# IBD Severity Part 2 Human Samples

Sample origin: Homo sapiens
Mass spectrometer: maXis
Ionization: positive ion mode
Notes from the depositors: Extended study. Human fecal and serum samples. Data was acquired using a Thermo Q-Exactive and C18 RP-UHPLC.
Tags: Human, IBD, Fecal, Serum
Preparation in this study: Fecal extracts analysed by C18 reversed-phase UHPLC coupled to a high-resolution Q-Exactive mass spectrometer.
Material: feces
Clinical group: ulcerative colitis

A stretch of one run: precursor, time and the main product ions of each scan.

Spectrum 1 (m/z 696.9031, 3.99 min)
87.046;130
89.059;483
131.071;65
133.086;999
137.059;81
155.070;86
175.096;77
177.113;240
199.096;62
221.138;99
283.178;104
287.147;72
300.194;160
327.201;114
331.172;90
371.230;78
375.199;105
393.210;64
437.238;79
463.254;64
525.295;65
695.302;64

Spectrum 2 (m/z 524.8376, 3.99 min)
87.044;78
89.060;536
124.081;110
133.086;999
134.091;73
144.077;854
155.100;114
166.090;430
175.096;142
177.111;595
188.103;179
210.114;107
221.141;160
232.127;90
265.168;77
391.201;75
435.223;76
503.263;109
503.597;156
503.936;74
508.590;135
523.269;145

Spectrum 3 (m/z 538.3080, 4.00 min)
80.054;86
87.044;103
89.060;656
90.064;46
102.067;162
111.072;40
124.080;166
131.070;78
133.086;999
134.090;64
146.096;115
155.099;230
168.106;62
177.112;461
199.124;83
221.140;114
517.939;160
518.275;131
521.258;44
523.262;68
535.284;106
535.787;96

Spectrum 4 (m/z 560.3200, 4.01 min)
89.060;253
133.086;514
144.076;284
166.089;407
177.111;169
188.103;261
557.298;999
557.803;676
558.302;398

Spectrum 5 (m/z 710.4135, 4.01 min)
89.060;564
131.070;148
133.086;999
134.091;126
155.069;172
173.081;141
177.113;406
217.106;159
221.135;139
239.146;124
243.120;151
261.133;468
287.147;140
305.155;340
331.177;206
349.183;351
393.206;252
437.239;461
481.263;316
525.285;294
526.292;125
569.318;257

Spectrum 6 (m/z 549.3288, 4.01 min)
89.059;615
117.090;77
122.064;46
131.070;59
133.086;999
134.090;77
144.077;873
166.090;684
175.098;52
177.112;597
178.115;57
188.103;432
210.117;124
221.139;188
222.141;37
232.128;86
254.141;79
265.163;53
283.179;59
287.147;39
309.190;33
479.246;33

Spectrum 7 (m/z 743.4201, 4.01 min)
89.060;411
133.084;753
134.089;147
177.111;608
178.115;118
199.097;95
265.167;110
283.179;208
309.191;106
327.209;141
331.174;182
371.225;132
419.231;124
463.256;114
481.259;120
525.293;95
567.303;112
732.405;108
740.400;878
740.893;999
741.391;436
741.907;205

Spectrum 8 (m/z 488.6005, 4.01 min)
86.096;122
87.045;105
120.080;101
123.045;104
133.085;220
136.075;101
137.058;134
149.063;100
155.073;99
180.101;201
245.129;147
272.131;134
301.155;142
303.173;109
345.146;295
349.188;110
360.157;101
423.077;110
481.258;112
486.150;133
486.584;999
486.917;720

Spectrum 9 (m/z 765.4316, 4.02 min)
89.060;202
116.070;117
131.071;127
133.085;318
177.117;150
244.124;121
349.186;150
393.214;315
419.221;162
534.264;135
635.322;150
639.352;119
644.019;154
727.957;119
754.418;158
762.219;119
762.414;999
762.914;866
763.238;144
763.297;170
763.415;589
763.911;269

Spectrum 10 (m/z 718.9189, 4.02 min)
89.059;472
111.043;165
133.086;999
134.092;94
155.068;106
177.112;485
199.099;106
221.137;151
229.153;101
243.122;126
283.181;118
287.145;146
305.153;119
316.148;103
327.170;97
327.200;178
331.181;164
338.188;88
375.205;271
393.213;106
437.236;151
710.400;174

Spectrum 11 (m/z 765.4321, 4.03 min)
89.058;202
133.085;678
175.097;142
177.054;181
177.111;648
205.103;162
309.197;149
327.197;238
353.229;145
371.230;219
393.212;160
437.233;164
459.276;181
503.165;144
754.401;217
754.934;168
762.402;999
762.904;576
763.306;151
763.421;357
763.842;142
763.915;279

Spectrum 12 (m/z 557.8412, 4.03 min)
89.060;728
90.064;123
124.076;156
133.087;999
144.078;651
166.089;561
175.092;119
177.112;370
188.104;466
210.116;371
211.149;130
221.137;299
229.154;313
232.129;223
254.140;189
305.181;129
532.610;272
532.956;232
533.285;205
533.619;129
555.223;119
556.289;195

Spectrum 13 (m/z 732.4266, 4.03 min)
89.059;407
133.086;999
144.075;89
173.078;95
175.094;85
177.112;458
243.120;105
261.130;192
303.168;112
305.159;268
349.182;229
353.200;87
393.206;151
419.233;120
437.236;225
481.262;274
525.290;165
569.315;177
709.647;83
729.423;457
729.867;84
730.402;155

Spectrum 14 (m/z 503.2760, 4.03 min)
84.045;61
89.060;122
95.050;55
120.080;108
129.101;75
133.085;83
136.078;54
148.074;54
155.068;84
170.127;52
241.151;64
305.157;108
322.169;56
349.183;57
357.132;57
371.227;57
393.212;126
426.710;63
437.235;128
481.264;132
501.260;999
501.593;598

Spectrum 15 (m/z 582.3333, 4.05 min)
89.060;257
133.086;536
144.077;329
166.090;409
188.102;228
579.314;999
579.819;608
580.315;349

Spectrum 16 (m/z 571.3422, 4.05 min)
87.043;46
89.060;559
117.091;33
131.070;66
133.086;999
134.089;80
144.077;590
155.099;52
166.090;703
177.112;586
178.117;81
188.104;382
210.116;200
221.139;264
222.142;46
232.130;192
254.142;52
265.164;54
276.156;39
283.176;57
309.192;51
568.298;33

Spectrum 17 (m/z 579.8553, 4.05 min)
89.060;571
133.086;999
144.077;646
166.090;802
177.112;433
188.103;495
210.116;348
219.117;78
221.140;144
232.130;327
254.143;122
265.168;155
532.618;114
569.304;77
571.338;119
576.974;102
577.310;84
578.270;94

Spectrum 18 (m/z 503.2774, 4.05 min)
87.044;110
89.060;383
133.087;221
155.071;134
162.115;130
166.086;115
173.080;215
177.121;125
180.106;179
217.104;125
261.131;143
333.175;124
343.165;115
379.148;113
385.170;113
437.235;285
475.389;118
481.259;461
500.249;128
501.207;127
501.261;999
501.589;634

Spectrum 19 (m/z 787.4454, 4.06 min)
89.059;229
133.085;999
135.043;176
177.114;691
221.140;224
261.136;183
303.169;197
309.188;173
327.199;332
353.219;202
355.113;161
371.227;267
393.215;258
459.278;241
525.289;219
639.313;202
784.422;869
784.922;585
785.297;258
785.350;202
785.422;364
785.922;267

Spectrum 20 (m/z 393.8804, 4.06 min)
89.058;216
120.082;432
133.062;179
137.065;184
139.051;190
161.063;314
174.073;467
196.083;329
218.096;293
233.067;488
234.070;216
240.110;287
251.076;301
261.159;187
262.125;422
277.095;999
315.155;261
323.035;256
347.158;227
350.174;235
377.169;195
379.203;261

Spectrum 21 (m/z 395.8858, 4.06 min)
89.059;83
145.017;93
161.066;82
163.024;104
177.111;65
180.102;127
207.058;75
209.086;75
218.099;151
240.110;136
249.113;90
262.120;84
277.093;78
284.142;187
301.143;70
303.110;119
306.147;68
321.124;99
339.214;67
358.109;68
393.870;999
394.207;537

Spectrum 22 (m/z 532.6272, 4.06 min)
86.097;155
89.059;288
130.086;140
133.087;365
136.079;246
147.999;145
177.111;185
201.115;175
221.137;180
229.151;169
271.128;145
305.155;183
349.187;227
379.140;150
393.208;154
437.236;346
481.261;185
521.257;161
523.601;140
529.261;157
530.610;936
530.941;999

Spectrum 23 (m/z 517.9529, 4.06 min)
89.060;70
131.072;62
133.087;154
166.089;142
177.114;115
180.102;56
187.143;56
217.106;57
271.158;60
287.149;51
291.178;47
349.188;113
393.208;62
404.199;57
413.143;61
419.109;59
437.240;77
481.259;106
515.269;109
515.936;999
516.204;106
516.272;749

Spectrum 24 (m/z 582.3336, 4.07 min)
87.043;106
89.060;654
102.067;224
124.081;143
131.070;89
133.086;999
144.077;262
155.099;216
166.089;308
177.112;356
188.102;163
199.127;107
210.116;176
221.137;141
283.173;112
579.312;665
579.815;397
580.318;375
580.817;90

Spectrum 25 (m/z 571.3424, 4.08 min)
89.060;517
90.062;73
117.092;52
133.086;999
144.077;674
166.089;536
177.112;455
178.121;70
188.104;382
210.116;115
221.139;145
232.129;280
254.144;67
265.168;58
276.161;46
481.259;64
525.280;61
547.287;135
547.623;166
547.963;132
568.303;68
569.305;53

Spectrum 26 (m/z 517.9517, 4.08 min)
81.033;86
86.097;79
87.044;130
89.060;302
124.080;101
133.087;226
177.111;155
180.102;212
229.155;114
261.132;81
271.144;117
303.168;139
305.159;107
331.176;76
337.256;79
349.180;88
393.204;178
437.235;282
481.258;249
515.934;999
516.217;120
516.270;932

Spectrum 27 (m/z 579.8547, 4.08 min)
87.044;76
89.060;506
102.066;131
111.072;40
117.091;52
124.081;140
131.070;58
133.085;999
134.089;35
144.076;97
146.095;90
155.099;230
166.092;116
177.113;518
188.101;44
199.124;37
210.117;52
221.138;108
229.154;51
243.151;37
265.164;42
309.192;37

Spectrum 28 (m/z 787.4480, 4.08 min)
89.060;261
133.087;766
177.112;177
221.139;133
274.138;111
303.171;144
305.154;110
375.194;149
463.249;111
481.267;106
507.287;107
569.321;96
630.266;100
664.255;86
776.440;296
776.934;153
777.464;105
784.418;828
784.923;999
785.342;94
785.428;464
785.918;122

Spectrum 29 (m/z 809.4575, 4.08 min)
89.060;459
133.087;811
177.111;537
182.079;194
244.123;200
265.164;274
327.198;219
353.213;200
393.208;336
415.238;213
459.234;204
459.289;200
481.265;225
525.304;247
570.309;222
591.313;413
736.390;210
805.424;342
806.436;999
806.940;675
807.433;697
807.943;293

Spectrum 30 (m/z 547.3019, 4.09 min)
85.085;113
89.060;377
104.056;99
133.088;258
166.090;229
180.105;275
187.148;92
302.155;100
303.167;231
349.183;184
350.188;112
385.120;91
393.214;108
406.981;84
437.240;165
481.258;239
525.296;113
526.284;125
544.187;128
545.286;999
545.337;104
545.619;681

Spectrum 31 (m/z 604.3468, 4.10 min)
89.059;7
133.086;16
144.077;15
166.090;18
177.111;8
188.104;10
210.119;11
221.141;6
232.131;8
601.328;33
601.832;25
602.338;9
604.338;999

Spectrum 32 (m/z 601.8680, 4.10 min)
89.060;526
133.086;999
134.089;100
144.078;430
166.090;637
177.113;765
188.104;882
210.117;345
221.141;81
232.130;168
243.149;91
254.143;217
276.154;147
283.174;111
393.214;89
574.611;116
576.976;101
587.290;107
591.333;131
593.347;296
593.850;100
600.317;108

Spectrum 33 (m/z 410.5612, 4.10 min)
89.060;82
124.085;71
133.090;80
177.113;92
196.086;89
207.062;58
218.099;59
233.069;171
251.076;74
262.098;61
262.125;72
265.202;77
277.099;116
283.132;65
295.119;61
321.125;133
347.139;58
365.153;71
393.877;127
395.201;70
408.274;126
408.882;999

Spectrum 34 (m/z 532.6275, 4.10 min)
87.044;121
133.086;469
178.117;87
180.104;86
188.099;73
217.107;125
243.119;78
261.131;183
265.088;93
375.139;111
393.208;192
406.141;82
437.236;118
470.248;76
481.266;267
516.147;80
523.529;78
525.293;237
530.201;153
530.303;75
530.614;999
530.947;894

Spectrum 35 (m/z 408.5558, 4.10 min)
84.080;321
116.072;398
117.094;326
137.057;387
144.078;647
177.113;464
179.109;357
217.097;362
233.064;505
262.123;489
277.100;999
284.143;515
321.127;484
334.310;821
352.234;556
352.324;347
365.154;357
370.183;398
370.332;612
386.653;326
388.344;688
392.186;326

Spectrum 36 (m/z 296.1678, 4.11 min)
81.056;42
96.080;193
110.060;365
124.076;999
125.083;546
126.090;176
132.081;59
136.077;119
137.079;48
138.089;37
164.071;195
180.102;146
210.122;42
211.124;76
212.129;65
225.138;70
270.133;53
271.145;66
282.139;66
283.147;131
285.162;368
286.168;52

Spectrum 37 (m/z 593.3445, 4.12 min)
343.171;999
344.178;769
345.181;166
466.242;78
467.248;71
468.257;184
469.263;138
470.267;38
591.327;168
593.343;276

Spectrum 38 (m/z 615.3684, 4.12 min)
89.061;398
133.088;633
144.079;456
155.101;44
166.093;566
175.099;43
177.115;421
178.118;44
188.106;413
210.119;168
221.143;142
232.135;161
254.147;77
265.170;56
325.154;47
365.155;84
490.243;159
491.243;61
492.251;42
593.344;55
594.353;45
613.309;999

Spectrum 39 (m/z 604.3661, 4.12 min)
80.056;52
87.045;93
89.061;434
102.068;161
124.083;268
131.072;74
133.088;999
134.091;68
144.078;37
146.096;125
155.101;292
164.108;43
168.108;34
175.098;57
177.115;594
199.129;128
221.142;179
243.157;48
265.172;56
309.194;43
464.230;56
602.343;42

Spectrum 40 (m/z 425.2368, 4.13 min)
89.061;66
124.078;40
133.086;42
166.096;36
177.116;33
207.055;49
218.105;26
221.146;33
227.116;30
233.080;41
240.114;58
262.128;48
277.098;55
301.123;59
302.156;41
321.122;42
387.084;27
393.881;41
408.888;33
422.894;27
423.231;999
425.234;714

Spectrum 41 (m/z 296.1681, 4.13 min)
83.087;131
96.083;123
106.065;53
110.062;282
111.069;52
124.077;999
125.085;269
126.092;208
136.078;108
164.073;211
165.078;37
180.103;90
211.127;229
212.134;65
225.143;119
269.130;69
270.142;98
271.150;171
283.152;81
284.155;61
285.165;740
286.166;126

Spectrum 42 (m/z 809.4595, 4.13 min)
89.062;52
133.087;158
177.115;60
178.119;30
219.124;27
283.173;22
303.172;31
327.211;42
419.241;24
491.178;22
503.310;29
591.325;35
592.336;48
594.353;25
631.291;45
798.472;30
798.965;32
799.462;34
806.445;114
806.966;90
807.461;56
809.456;999

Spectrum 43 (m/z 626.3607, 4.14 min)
89.063;44
102.070;16
133.090;91
144.081;21
155.104;24
166.095;24
177.117;46
188.109;20
221.145;23
466.248;13
506.215;16
591.337;46
592.341;24
593.353;14
615.331;12
622.048;24
623.050;162
623.356;39
623.863;24
624.052;34
624.362;13
626.368;999

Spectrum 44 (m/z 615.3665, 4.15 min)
89.062;79
133.090;166
144.082;81
166.095;108
177.117;94
188.109;95
210.122;32
232.137;39
325.163;35
365.158;129
366.163;32
489.243;21
490.245;157
491.254;56
492.253;34
493.267;21
569.327;32
591.339;46
592.338;36
593.351;32
594.352;25
613.318;999

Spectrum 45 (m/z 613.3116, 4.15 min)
89.062;99
133.091;79
166.094;43
177.119;74
202.089;85
245.121;115
313.160;78
321.169;102
322.174;45
325.163;157
343.178;229
344.184;124
365.158;999
366.164;300
367.173;86
446.255;51
490.246;329
491.255;195
492.259;155
506.215;80
591.331;82
613.318;535

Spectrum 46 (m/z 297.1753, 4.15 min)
83.090;205
96.083;127
110.064;291
124.080;999
125.087;556
126.095;321
136.080;154
164.076;378
166.092;74
179.099;62
180.109;117
211.128;210
212.135;113
225.149;165
269.136;94
270.152;92
271.153;219
272.154;77
283.154;145
284.158;64
285.168;859
286.170;179

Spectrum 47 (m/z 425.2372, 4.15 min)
73.032;195
80.056;86
87.047;142
89.062;926
95.088;140
102.071;257
122.069;117
124.084;459
131.073;127
133.089;999
142.092;83
144.083;339
146.097;170
166.094;98
177.118;568
180.109;128
188.110;80
349.196;95
369.073;79
387.086;88
393.216;118
423.239;398

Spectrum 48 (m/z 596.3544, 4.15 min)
343.176;440
344.183;999
345.187;399
346.192;60
468.263;195
469.270;195
470.279;309
471.282;83
593.351;332
594.354;146

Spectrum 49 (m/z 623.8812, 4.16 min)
89.063;63
102.071;21
124.084;27
133.090;115
155.104;28
177.118;69
221.145;20
622.047;999

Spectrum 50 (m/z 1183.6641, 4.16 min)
591.337;999
592.340;382
593.349;223
594.350;63
595.363;57

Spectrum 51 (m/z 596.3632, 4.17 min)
343.182;437
344.189;999
345.194;534
346.198;86
468.270;172
469.277;156
470.287;528
471.290;139
472.293;25
593.360;258
594.363;116

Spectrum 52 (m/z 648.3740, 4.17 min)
89.064;710
133.092;886
144.083;611
166.098;999
177.121;394
188.112;471
210.123;242
232.140;334
254.154;230
645.380;889
645.887;552
646.392;369

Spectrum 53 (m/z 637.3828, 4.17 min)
87.048;56
89.064;418
117.095;49
133.091;999
134.095;51
144.083;645
166.098;800
177.120;557
178.125;59
188.112;537
210.127;197
221.148;206
232.140;218
254.155;180
265.177;79
276.168;68
309.211;66
512.238;65
633.865;76
634.326;55
634.370;66
635.307;186

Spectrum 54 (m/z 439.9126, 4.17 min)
89.064;38
124.086;21
129.057;25
131.079;26
133.090;76
137.066;22
144.086;38
177.121;50
180.111;34
188.117;35
197.092;22
232.139;33
276.166;28
307.120;24
352.133;21
423.240;24
437.263;23
437.918;999
438.254;554

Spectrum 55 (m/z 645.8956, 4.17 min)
87.048;83
89.063;337
102.073;122
124.086;127
133.092;999
134.094;85
144.084;270
146.102;79
155.106;173
166.098;562
175.106;96
177.120;582
188.112;345
199.138;76
210.127;221
221.147;92
232.140;202
254.156;77
276.175;107
637.406;99
637.895;75
644.044;462

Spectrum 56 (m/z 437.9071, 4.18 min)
80.059;118
86.099;108
89.064;612
102.071;156
111.077;102
124.086;128
133.092;999
144.082;298
146.111;102
166.097;162
177.119;281
180.108;183
188.110;96
196.092;106
221.146;104
240.124;193
277.117;156
375.213;128
391.217;115
435.231;103

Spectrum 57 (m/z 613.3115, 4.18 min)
70.068;197
89.062;130
169.143;103
197.139;168
202.093;152
245.125;747
296.211;129
313.164;106
315.185;88
325.168;165
342.200;244
343.187;136
365.163;999
366.173;323
367.177;91
455.284;90
490.255;456
491.263;258
492.267;190
506.214;112
583.352;118
591.349;98

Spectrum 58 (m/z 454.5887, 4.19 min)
89.063;58
133.091;71
144.082;85
166.096;34
177.119;52
180.108;27
188.112;36
277.110;31
330.148;72
365.162;29
409.184;22
437.923;30
438.251;45
452.323;20
452.927;999

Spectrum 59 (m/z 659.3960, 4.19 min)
87.047;57
89.064;488
117.095;47
131.077;39
133.091;999
134.094;41
144.083;446
166.097;715
175.102;45
177.119;439
178.124;36
188.111;390
210.123;268
221.148;157
232.139;181
254.154;92
265.175;82
276.165;64
309.205;65
655.877;54
656.382;54
657.350;39

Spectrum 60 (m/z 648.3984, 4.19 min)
80.058;43
89.063;428
90.067;55
102.072;197
117.095;91
124.086;209
131.076;67
133.091;999
134.094;72
146.100;111
155.105;329
166.095;43
168.113;80
175.104;73
177.119;586
178.124;50
199.133;191
221.148;144
243.162;87
265.175;94
309.203;59
648.390;655
